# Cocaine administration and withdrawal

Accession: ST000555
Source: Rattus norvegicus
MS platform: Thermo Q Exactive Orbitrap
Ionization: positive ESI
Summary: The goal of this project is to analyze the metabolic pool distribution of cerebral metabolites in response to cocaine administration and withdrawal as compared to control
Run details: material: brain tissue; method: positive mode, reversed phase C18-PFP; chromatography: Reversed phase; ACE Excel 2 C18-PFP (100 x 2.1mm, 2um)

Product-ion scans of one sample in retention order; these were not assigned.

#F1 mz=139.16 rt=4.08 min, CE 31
#Peak m/z	Relative
69.06	1.00
83.15	0.11
95.11	0.08
97.21	0.05
107.03	0.05
121.09	0.40
139.19	0.05

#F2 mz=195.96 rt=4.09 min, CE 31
#Peak m/z	Relative
134.12	1.00
135.10	0.47
136.09	0.06
163.96	0.23

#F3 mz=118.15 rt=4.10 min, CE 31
#Peak m/z	Relative
72.10	1.00

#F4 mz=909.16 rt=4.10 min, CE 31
#Peak m/z	Relative
538.06	0.30
579.14	0.07
637.06	0.26
707.15	0.24
723.35	0.06
738.33	0.23
739.15	0.16
795.11	0.28
834.88	0.67
840.71	1.00

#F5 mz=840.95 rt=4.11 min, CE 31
#Peak m/z	Relative
537.90	0.79
538.56	0.31
579.14	0.15
628.14	0.27
637.09	1.00
693.66	0.28
707.25	0.41
708.26	0.09
723.51	0.11
828.93	0.37

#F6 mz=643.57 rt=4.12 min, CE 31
#Peak m/z	Relative
221.05	0.22
229.56	0.25
251.65	0.26
273.38	0.30
295.58	0.15
317.57	0.13
590.73	0.25
612.93	0.38
625.58	0.15
626.37	1.00

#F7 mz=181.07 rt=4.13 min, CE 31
#Peak m/z	Relative
132.13	0.03
133.15	0.63
134.14	1.00
135.10	0.21
149.02	0.34
161.99	0.05
163.13	0.07

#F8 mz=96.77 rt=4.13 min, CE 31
#Peak m/z	Relative
55.13	0.67
59.16	0.04
67.33	0.05
69.07	0.80
79.08	1.00
97.10	0.06

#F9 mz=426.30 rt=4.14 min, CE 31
#Peak m/z	Relative
324.24	0.09
365.29	0.04
380.29	1.00
381.33	0.24
382.32	0.15
383.36	0.04

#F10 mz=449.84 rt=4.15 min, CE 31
#Peak m/z	Relative
404.31	0.04
438.28	1.00

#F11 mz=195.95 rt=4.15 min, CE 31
#Peak m/z	Relative
134.11	0.12
135.19	0.07
151.05	0.03
163.89	1.00
177.03	0.06
178.09	0.06

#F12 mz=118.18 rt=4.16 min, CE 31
#Peak m/z	Relative
72.10	1.00

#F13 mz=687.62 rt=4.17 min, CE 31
#Peak m/z	Relative
221.15	0.19
229.56	0.15
243.02	0.13
251.66	0.25
273.59	0.25
295.56	0.16
634.91	0.31
656.84	0.21
670.17	1.00
670.85	0.16

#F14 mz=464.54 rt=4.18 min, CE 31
#Peak m/z	Relative
452.97	1.00

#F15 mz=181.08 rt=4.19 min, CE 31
#Peak m/z	Relative
132.33	0.05
133.17	0.59
134.14	1.00
135.10	0.19
148.96	0.27
162.08	0.04
163.09	0.06

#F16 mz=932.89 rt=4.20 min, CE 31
#Peak m/z	Relative
538.04	0.18
637.19	0.40
707.20	0.15
738.42	0.34
739.09	0.18
759.40	0.05
795.18	0.18
858.94	0.46
864.75	1.00
865.98	0.05

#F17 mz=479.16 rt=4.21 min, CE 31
#Peak m/z	Relative
467.67	1.00

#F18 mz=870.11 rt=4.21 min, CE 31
#Peak m/z	Relative
740.40	0.14
762.62	0.17
766.24	0.19
766.85	1.00
818.33	0.23
841.97	0.17
850.87	0.17
853.29	0.19
854.55	0.16
856.84	0.14

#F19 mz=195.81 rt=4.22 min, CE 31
#Peak m/z	Relative
89.09	0.04
134.17	0.06
135.18	0.05
151.03	0.08
154.10	0.04
163.23	0.24
163.99	1.00
167.13	0.05
177.09	0.13
178.08	0.14

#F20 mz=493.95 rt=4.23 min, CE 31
#Peak m/z	Relative
349.77	0.03
482.35	1.00

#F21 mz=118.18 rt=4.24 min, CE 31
#Peak m/z	Relative
72.09	1.00

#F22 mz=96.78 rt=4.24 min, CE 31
#Peak m/z	Relative
55.15	0.68
67.22	0.06
68.26	0.08
69.19	0.74
79.08	1.00
81.11	0.04
97.04	0.14

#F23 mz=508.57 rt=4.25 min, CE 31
#Peak m/z	Relative
221.18	0.04
349.82	0.03
497.04	1.00

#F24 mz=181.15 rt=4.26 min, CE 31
#Peak m/z	Relative
95.09	0.10
107.12	0.12
121.23	0.08
133.18	0.60
134.17	1.00
135.12	0.87
139.12	0.08
145.12	0.13
149.06	0.56
163.10	0.58

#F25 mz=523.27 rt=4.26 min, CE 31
#Peak m/z	Relative
221.18	0.03
251.61	0.04
273.51	0.03
291.25	0.03
305.85	0.04
335.25	0.05
349.77	0.04
364.48	0.03
502.71	0.03
511.67	1.00

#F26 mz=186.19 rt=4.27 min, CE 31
#Peak m/z	Relative
110.08	1.00
139.09	0.16
140.08	0.11
153.10	0.16
153.97	0.19
157.00	0.22
167.07	0.88
168.26	0.59
169.04	0.64
170.07	0.16

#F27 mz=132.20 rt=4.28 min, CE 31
#Peak m/z	Relative
86.15	1.00

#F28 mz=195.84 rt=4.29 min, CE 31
#Peak m/z	Relative
151.11	0.06
163.86	1.00
177.06	0.08
178.10	0.10
179.16	0.09

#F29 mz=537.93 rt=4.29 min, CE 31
#Peak m/z	Relative
221.07	0.04
229.56	0.05
251.64	0.06
273.49	0.05
295.43	0.04
320.44	0.05
335.27	0.04
349.81	0.05
502.81	0.04
526.31	1.00

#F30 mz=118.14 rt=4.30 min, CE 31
#Peak m/z	Relative
72.06	1.00

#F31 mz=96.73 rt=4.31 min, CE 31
#Peak m/z	Relative
55.15	0.40
67.06	0.17
69.15	0.99
79.08	1.00

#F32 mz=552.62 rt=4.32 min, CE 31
#Peak m/z	Relative
221.11	0.07
229.67	0.07
251.54	0.05
273.51	0.06
295.47	0.06
305.89	0.06
320.51	0.06
335.20	0.06
532.01	0.06
541.02	1.00

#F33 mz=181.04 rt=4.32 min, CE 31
#Peak m/z	Relative
133.16	0.62
134.16	1.00
135.13	0.25
148.98	0.27
162.01	0.04
163.05	0.11

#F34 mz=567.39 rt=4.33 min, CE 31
#Peak m/z	Relative
221.27	0.06
251.53	0.07
273.55	0.08
305.92	0.07
320.47	0.08
335.25	0.08
349.77	0.08
532.04	0.07
546.87	0.07
555.73	1.00

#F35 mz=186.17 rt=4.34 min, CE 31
#Peak m/z	Relative
110.08	0.91
111.07	0.13
139.14	0.18
153.09	0.19
153.97	0.24
157.01	0.26
167.07	1.00
168.23	0.55
169.07	0.85
170.08	0.13

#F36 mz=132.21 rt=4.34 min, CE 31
#Peak m/z	Relative
86.11	1.00

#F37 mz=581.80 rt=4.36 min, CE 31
#Peak m/z	Relative
221.05	0.10
251.64	0.09
273.69	0.11
305.93	0.11
320.44	0.08
349.93	0.11
364.46	0.08
546.75	0.09
561.53	0.13
570.38	1.00

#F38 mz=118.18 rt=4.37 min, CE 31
#Peak m/z	Relative
72.08	1.00

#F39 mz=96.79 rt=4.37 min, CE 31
#Peak m/z	Relative
55.11	0.93
67.22	0.03
69.18	0.62
79.11	1.00

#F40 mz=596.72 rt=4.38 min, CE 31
#Peak m/z	Relative
221.08	0.10
251.39	0.11
273.60	0.10
295.61	0.10
305.84	0.11
320.52	0.10
335.17	0.11
349.82	0.10
561.52	0.10
585.04	1.00

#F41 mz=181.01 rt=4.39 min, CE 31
#Peak m/z	Relative
133.06	0.62
134.14	1.00
135.08	0.21
148.95	0.30
162.09	0.05
163.10	0.10

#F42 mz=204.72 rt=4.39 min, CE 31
#Peak m/z	Relative
60.15	0.10
160.09	0.08
160.98	0.41
169.01	0.16
170.09	0.14
172.02	0.16
173.10	0.11
179.05	0.09
186.03	0.74
187.02	1.00

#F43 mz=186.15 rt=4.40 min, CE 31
#Peak m/z	Relative
110.05	0.95
111.12	0.13
143.10	0.13
153.02	0.18
154.01	0.21
157.12	0.26
158.15	0.29
167.05	1.00
168.08	0.39
169.01	0.56

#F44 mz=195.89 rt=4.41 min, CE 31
#Peak m/z	Relative
149.10	0.04
151.14	0.11
163.86	1.00
167.06	0.04
177.05	0.08
178.08	0.10

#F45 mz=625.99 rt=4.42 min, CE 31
#Peak m/z	Relative
221.25	0.23
251.67	0.18
273.52	0.15
320.47	0.20
335.13	0.18
364.37	0.14
584.61	0.14
590.74	0.23
605.44	0.28
614.33	1.00

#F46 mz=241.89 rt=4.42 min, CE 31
#Peak m/z	Relative
225.09	1.00

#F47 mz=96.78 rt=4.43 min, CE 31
#Peak m/z	Relative
55.16	1.00
67.19	0.05
69.11	0.97
79.15	0.73

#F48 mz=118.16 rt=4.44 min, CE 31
#Peak m/z	Relative
72.08	1.00

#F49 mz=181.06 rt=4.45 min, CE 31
#Peak m/z	Relative
133.16	0.59
134.15	1.00
135.13	0.22
148.97	0.34
161.98	0.04
163.08	0.07

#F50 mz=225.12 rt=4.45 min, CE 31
#Peak m/z	Relative
119.17	0.06
133.15	1.00
134.21	0.09
161.15	0.44
162.23	0.05
165.20	0.10
174.15	0.21
189.13	0.07
207.07	0.55
208.11	0.06

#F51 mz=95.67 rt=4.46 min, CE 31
#Peak m/z	Relative
63.35	0.32
67.17	1.00
68.18	0.06
79.24	0.17

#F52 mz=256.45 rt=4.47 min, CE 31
#Peak m/z	Relative
199.17	0.37
210.08	0.36
211.06	0.40
213.12	0.47
224.02	0.34
225.00	0.49
226.95	0.62
238.24	0.61
239.14	1.00
242.87	0.31

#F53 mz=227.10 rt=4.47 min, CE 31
#Peak m/z	Relative
133.14	0.76
134.14	1.00
161.18	0.27
162.16	0.51
166.10	0.09
174.14	0.11
175.15	0.27
190.05	0.08
208.08	0.72
209.12	0.56

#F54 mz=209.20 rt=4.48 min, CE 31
#Peak m/z	Relative
133.22	0.09
134.15	1.00
135.10	0.19

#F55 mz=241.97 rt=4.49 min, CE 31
#Peak m/z	Relative
225.13	1.00

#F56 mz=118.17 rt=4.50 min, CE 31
#Peak m/z	Relative
72.10	1.00

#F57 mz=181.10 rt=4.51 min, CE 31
#Peak m/z	Relative
132.09	0.04
133.16	0.64
134.14	1.00
135.10	0.25
149.02	0.23
162.04	0.04
163.06	0.06

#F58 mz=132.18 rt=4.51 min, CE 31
#Peak m/z	Relative
86.10	1.00

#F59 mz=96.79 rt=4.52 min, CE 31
#Peak m/z	Relative
55.19	1.00
69.00	0.82
79.23	0.61

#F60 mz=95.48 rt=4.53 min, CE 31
#Peak m/z	Relative
63.24	0.37
67.17	1.00
68.21	0.09
69.35	0.06
76.63	0.14
95.32	0.29

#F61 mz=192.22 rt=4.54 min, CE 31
#Peak m/z	Relative
119.07	1.00
120.12	0.06

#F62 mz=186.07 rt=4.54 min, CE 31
#Peak m/z	Relative
110.10	0.83
139.07	0.18
140.15	0.09
149.16	0.13
153.09	0.18
153.95	0.13
157.06	0.24
167.08	1.00
168.13	0.27
169.11	0.37

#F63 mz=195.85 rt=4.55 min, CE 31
#Peak m/z	Relative
151.09	0.16
163.02	0.13
163.98	1.00
167.12	0.04
177.04	0.07
178.03	0.10

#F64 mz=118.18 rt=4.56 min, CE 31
#Peak m/z	Relative
72.11	1.00

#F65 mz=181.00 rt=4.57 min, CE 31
#Peak m/z	Relative
132.28	0.04
133.17	0.62
134.15	1.00
135.10	0.20
148.96	0.34
162.02	0.05
163.08	0.07

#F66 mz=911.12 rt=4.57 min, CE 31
#Peak m/z	Relative
662.93	0.44
778.99	0.39
781.80	0.69
865.84	0.38
866.63	0.67
881.53	0.45
891.49	0.44
893.54	1.00
901.35	0.78
902.18	0.64

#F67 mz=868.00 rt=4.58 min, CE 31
#Peak m/z	Relative
716.58	0.32
737.80	0.43
822.40	0.35
823.75	0.38
831.65	0.43
848.30	0.70
849.45	1.00
850.54	0.40
852.47	0.65
858.87	0.50

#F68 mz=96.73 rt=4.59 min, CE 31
#Peak m/z	Relative
55.06	0.94
67.27	0.04
69.04	1.00
79.10	0.37

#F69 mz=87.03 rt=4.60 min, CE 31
#Peak m/z	Relative
55.11	0.05
69.07	1.00

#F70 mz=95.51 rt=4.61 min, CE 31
#Peak m/z	Relative
65.95	0.81
67.12	1.00
68.01	0.97
69.32	0.66
95.33	0.32

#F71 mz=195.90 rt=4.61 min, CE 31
#Peak m/z	Relative
151.11	0.06
163.89	1.00
177.08	0.06
178.05	0.06

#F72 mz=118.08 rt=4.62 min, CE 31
#Peak m/z	Relative
72.08	1.00

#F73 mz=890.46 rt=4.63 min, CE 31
#Peak m/z	Relative
423.44	0.27
592.12	0.36
633.08	0.28
803.22	0.42
846.74	0.32
854.82	0.30
855.47	0.32
871.95	1.00
872.56	0.83
876.39	0.42

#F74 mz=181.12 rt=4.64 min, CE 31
#Peak m/z	Relative
132.12	0.03
133.13	0.59
134.12	1.00
135.10	0.25
148.92	0.15
162.05	0.03
163.06	0.06

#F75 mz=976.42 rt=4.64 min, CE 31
#Peak m/z	Relative
860.70	0.21
864.97	0.20
930.51	0.29
932.81	0.30
940.29	0.48
951.22	0.30
956.48	0.20
957.71	1.00
958.62	0.83
960.18	0.24

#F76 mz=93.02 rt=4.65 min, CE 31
#Peak m/z	Relative
61.05	0.95
72.22	0.10
75.19	1.00
93.16	0.13

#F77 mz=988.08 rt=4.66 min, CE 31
#Peak m/z	Relative
760.50	0.28
891.75	0.53
902.29	0.29
942.55	0.34
944.61	0.34
958.64	0.55
959.54	0.53
966.49	0.27
969.51	1.00
970.64	0.93

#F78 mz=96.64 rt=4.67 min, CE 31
#Peak m/z	Relative
55.02	1.00
67.10	0.07
69.00	0.69
78.55	0.08
79.19	0.63

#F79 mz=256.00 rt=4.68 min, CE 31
#Peak m/z	Relative
223.01	0.03
237.11	0.06
239.08	1.00

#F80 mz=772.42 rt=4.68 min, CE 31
#Peak m/z	Relative
398.84	0.46
732.67	1.00
743.48	0.54
744.41	0.73
745.75	0.64
748.73	0.60
753.49	0.86
754.38	0.84
755.44	0.75
762.39	0.59

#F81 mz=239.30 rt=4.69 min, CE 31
#Peak m/z	Relative
133.14	0.24
147.13	1.00
148.16	0.09
175.17	0.96
176.16	0.11
188.13	0.05
221.10	0.19

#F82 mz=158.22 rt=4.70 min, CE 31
#Peak m/z	Relative
102.11	1.00
103.19	0.04
116.07	0.05
158.20	0.03

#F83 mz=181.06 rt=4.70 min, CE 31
#Peak m/z	Relative
132.19	0.03
133.10	0.59
134.11	1.00
135.10	0.23
148.95	0.25
162.01	0.04
163.13	0.06

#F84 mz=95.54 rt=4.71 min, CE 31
#Peak m/z	Relative
63.19	0.33
67.05	1.00
68.12	0.23
79.31	0.11

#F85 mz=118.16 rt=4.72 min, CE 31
#Peak m/z	Relative
72.09	1.00

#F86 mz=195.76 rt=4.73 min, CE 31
#Peak m/z	Relative
149.11	0.04
151.05	0.11
163.20	0.24
164.09	1.00
177.10	0.09
178.05	0.09

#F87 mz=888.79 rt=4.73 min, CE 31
#Peak m/z	Relative
590.13	0.34
733.64	0.37
816.80	0.31
851.63	0.38
857.18	0.31
859.34	0.31
869.42	0.30
870.33	1.00
871.38	0.37
872.55	0.29

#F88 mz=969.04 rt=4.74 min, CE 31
#Peak m/z	Relative
706.27	0.15
884.22	0.19
896.48	0.27
897.66	0.17
920.68	0.16
939.78	0.41
949.39	0.43
950.34	1.00
951.40	0.53
952.70	0.29

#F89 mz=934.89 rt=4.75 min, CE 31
#Peak m/z	Relative
891.62	0.32
899.51	0.30
901.82	0.40
903.58	0.56
905.56	0.30
909.76	0.31
914.48	0.60
915.75	1.00
916.52	0.60
917.58	0.73

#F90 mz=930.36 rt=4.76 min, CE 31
#Peak m/z	Relative
648.38	0.47
816.23	0.26
901.42	0.66
902.36	0.44
909.09	0.47
910.91	0.40
911.61	1.00
913.22	0.38
915.85	0.55
922.56	0.31

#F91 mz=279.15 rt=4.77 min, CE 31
#Peak m/z	Relative
201.08	1.00
202.04	0.11
219.07	0.04
279.11	0.07

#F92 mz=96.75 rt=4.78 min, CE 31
#Peak m/z	Relative
55.09	1.00
56.97	0.04
67.23	0.11
69.17	0.99
79.15	0.59
97.01	0.03

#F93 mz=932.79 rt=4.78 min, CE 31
#Peak m/z	Relative
831.58	0.20
841.92	0.40
870.83	0.74
875.41	0.19
877.17	0.40
912.08	0.28
914.17	0.73
915.52	1.00
918.00	0.23
922.48	0.21

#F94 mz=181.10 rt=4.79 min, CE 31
#Peak m/z	Relative
133.11	0.61
134.11	1.00
135.10	0.26
149.02	0.13
162.02	0.04
163.08	0.06

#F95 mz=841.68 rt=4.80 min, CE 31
#Peak m/z	Relative
388.36	0.83
731.34	0.32
741.45	0.59
777.03	0.35
781.74	0.37
796.45	0.32
822.43	0.86
823.48	1.00
824.83	0.77
826.79	0.89

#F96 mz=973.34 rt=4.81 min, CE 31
#Peak m/z	Relative
841.26	0.39
897.73	0.25
903.70	0.29
913.04	0.33
949.82	0.41
953.76	0.73
954.56	1.00
955.55	0.91
956.53	0.48
963.30	0.54

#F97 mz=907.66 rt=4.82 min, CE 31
#Peak m/z	Relative
662.40	0.54
666.61	0.56
838.51	0.48
865.81	1.00
871.27	0.50
877.15	0.66
879.89	0.40
888.45	0.92
889.44	0.83
890.38	0.55

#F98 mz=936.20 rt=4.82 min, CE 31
#Peak m/z	Relative
805.11	0.53
879.19	0.35
890.40	0.34
898.47	0.64
908.88	0.59
916.80	1.00
917.84	0.50
918.64	0.51
919.39	0.36
921.53	0.94

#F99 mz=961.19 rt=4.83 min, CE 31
#Peak m/z	Relative
848.70	1.00
875.41	0.40
889.14	0.42
923.74	0.53
927.71	0.47
934.11	0.71
939.61	0.61
942.58	0.99
943.56	0.43
944.81	0.95

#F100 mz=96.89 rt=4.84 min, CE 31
#Peak m/z	Relative
55.11	0.89
67.27	0.06
68.07	0.09
69.08	1.00
79.04	0.62
97.11	0.07

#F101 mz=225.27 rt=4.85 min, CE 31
#Peak m/z	Relative
100.08	1.00
143.08	0.07

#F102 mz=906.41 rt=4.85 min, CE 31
#Peak m/z	Relative
756.93	0.17
776.60	0.31
860.12	0.16
877.43	0.35
878.47	1.00
879.58	0.24
882.58	0.35
884.43	0.25
886.30	0.28
887.66	0.24

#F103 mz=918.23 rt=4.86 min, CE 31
#Peak m/z	Relative
606.50	0.21
731.03	0.27
801.21	0.17
825.74	0.25
849.51	0.18
863.60	0.56
873.58	0.17
898.57	0.20
899.37	0.47
900.34	1.00

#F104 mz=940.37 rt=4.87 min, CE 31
#Peak m/z	Relative
856.88	0.37
864.12	0.69
887.37	0.61
906.80	0.29
908.75	0.49
909.92	1.00
911.96	0.74
916.03	0.27
920.16	0.56
923.44	0.71

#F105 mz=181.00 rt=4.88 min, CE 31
#Peak m/z	Relative
132.09	0.04
133.15	0.63
134.14	1.00
135.19	0.21
149.01	0.10
162.09	0.05
163.11	0.07

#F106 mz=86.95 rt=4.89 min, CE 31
#Peak m/z	Relative
55.07	0.06
69.09	1.00

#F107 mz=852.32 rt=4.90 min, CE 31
#Peak m/z	Relative
724.82	0.31
751.19	0.26
780.78	0.55
793.93	0.38
803.45	0.43
812.99	0.87
832.42	0.34
833.34	0.24
835.90	1.00
841.89	0.51

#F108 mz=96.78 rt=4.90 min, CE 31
#Peak m/z	Relative
55.16	0.87
69.15	1.00
77.92	0.03
79.14	0.42

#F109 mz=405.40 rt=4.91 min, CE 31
#Peak m/z	Relative
261.07	0.51
360.39	0.39
373.18	0.62
374.11	0.45
385.21	0.68
386.26	0.67
387.21	1.00
388.21	0.51
389.26	0.62
390.42	0.39

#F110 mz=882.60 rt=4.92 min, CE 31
#Peak m/z	Relative
775.35	0.28
835.91	0.25
839.73	0.17
847.94	0.26
855.63	0.20
864.35	1.00
865.62	0.50
866.39	0.15
867.18	0.30
872.69	0.37

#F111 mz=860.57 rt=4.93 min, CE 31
#Peak m/z	Relative
532.17	0.32
643.63	0.31
697.20	0.57
712.67	0.41
714.74	0.44
753.60	0.71
793.47	0.81
838.96	0.31
844.70	0.34
846.14	1.00

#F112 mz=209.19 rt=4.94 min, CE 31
#Peak m/z	Relative
194.14	1.00
195.19	0.12
209.18	0.66

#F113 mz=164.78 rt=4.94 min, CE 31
#Peak m/z	Relative
132.01	0.19
133.01	1.00
133.95	0.05

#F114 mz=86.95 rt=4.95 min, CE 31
#Peak m/z	Relative
55.16	0.17
57.20	0.05
69.14	1.00

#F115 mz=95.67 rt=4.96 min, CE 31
#Peak m/z	Relative
63.20	1.00
67.04	0.39
68.13	0.70
80.97	0.42

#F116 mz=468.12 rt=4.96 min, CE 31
#Peak m/z	Relative
393.26	0.30
411.11	0.31
421.17	0.34
422.92	0.26
424.19	0.31
435.16	1.00
435.97	0.40
436.85	0.44
439.25	0.52
449.12	0.68

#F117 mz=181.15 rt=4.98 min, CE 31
#Peak m/z	Relative
132.06	0.03
133.15	0.64
134.13	1.00
135.12	0.25
149.01	0.08
161.99	0.04
163.07	0.04

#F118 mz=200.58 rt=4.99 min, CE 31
#Peak m/z	Relative
137.21	0.11
143.19	0.37
154.06	1.00
155.05	0.16
157.02	0.11
168.00	0.26
169.01	0.42
173.14	0.13
182.12	0.37
183.04	0.65
